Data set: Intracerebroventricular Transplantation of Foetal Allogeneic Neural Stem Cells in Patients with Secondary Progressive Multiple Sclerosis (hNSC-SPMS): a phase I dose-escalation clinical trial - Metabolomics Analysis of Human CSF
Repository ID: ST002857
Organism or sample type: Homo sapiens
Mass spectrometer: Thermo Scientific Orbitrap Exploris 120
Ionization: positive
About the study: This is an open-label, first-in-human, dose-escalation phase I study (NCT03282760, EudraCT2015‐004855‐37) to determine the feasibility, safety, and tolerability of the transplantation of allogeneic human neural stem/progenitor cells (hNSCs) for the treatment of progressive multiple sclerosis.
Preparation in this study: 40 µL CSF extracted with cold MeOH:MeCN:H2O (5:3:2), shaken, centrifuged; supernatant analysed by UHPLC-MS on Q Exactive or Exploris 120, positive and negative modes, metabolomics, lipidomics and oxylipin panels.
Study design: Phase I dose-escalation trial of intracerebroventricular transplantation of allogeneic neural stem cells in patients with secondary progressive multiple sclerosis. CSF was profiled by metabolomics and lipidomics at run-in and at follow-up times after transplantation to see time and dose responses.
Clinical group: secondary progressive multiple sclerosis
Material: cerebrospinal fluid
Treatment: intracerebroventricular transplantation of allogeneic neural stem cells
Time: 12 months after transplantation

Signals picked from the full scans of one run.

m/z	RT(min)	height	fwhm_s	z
87.5056	4.62	6.5e4	4	-
119.0294	4.63	1.0e5	3	-
99.5156	4.63	4.8e4	1	-
99.5142	4.64	1.1e5	3	-
393.0881	4.64	5.7e4	8	-
143.0815	4.64	4.9e4	8	-
296.5380	4.65	6.2e4	20	-
101.0116	4.65	6.1e4	8	-
90.5070	4.65	3.7e5	1	-
89.0109	4.65	5.8e4	6	-
109.5155	4.65	4.9e4	17	-
113.0295	4.66	7.0e4	14	-
78.5002	4.66	4.6e4	11	-
90.5070	4.67	3.7e5	2	-
98.0161	4.68	8.8e4	3	-
184.4854	4.68	5.3e4	8	-
156.0655	4.68	4.7e4	19	-
112.5195	4.69	5.7e4	4	-
119.0294	4.69	1.0e5	3	-
90.5071	4.70	3.2e5	1	-
431.0682	4.70	5.2e4	31	-
73.0465	4.71	4.7e4	11	-
119.0294	4.71	1.0e5	3	-
305.2475	4.71	4.7e4	6	-
523.0978	4.72	5.2e4	27	-
88.0232	4.73	4.8e4	3	-
90.5071	4.73	3.4e5	2	-
111.5302	4.74	5.9e4	16	-
171.1016	4.74	5.2e4	15	-
90.5070	4.75	3.1e5	2	-
101.0117	4.75	6.4e4	16	-
98.0161	4.75	8.6e4	4	-
119.0295	4.77	1.1e5	5	-
87.5056	4.77	7.2e4	2	-
154.0863	4.78	4.7e4	14	-
90.5071	4.78	3.3e5	2	-
98.0160	4.78	9.8e4	2	-
225.1485	4.80	4.6e4	13	-
87.5050	4.81	5.4e4	4	-
98.0162	4.82	7.8e4	2	-
90.5071	4.82	3.2e5	2	-
87.5057	4.82	5.0e4	2	-
171.1015	4.84	5.4e4	2	-
74.0600	4.85	4.6e4	6	-
119.0295	4.87	1.0e5	5	-
110.5417	4.88	4.6e4	5	-
143.9590	4.88	6.4e4	21	-
197.1172	4.88	4.7e4	5	-
90.5071	4.89	3.1e5	3	-
98.0162	4.89	7.0e4	4	-
315.0930	4.89	4.6e4	9	-
103.5093	4.90	4.8e4	1	-
90.5071	4.91	2.8e5	1	-
264.8730	4.92	4.6e4	2	-
98.0160	4.92	6.5e4	1	-
119.0294	4.92	9.4e4	2	-
143.9588	4.93	5.2e4	1	-
522.1365	4.94	4.8e4	18	-
119.0291	4.96	7.3e4	1	-
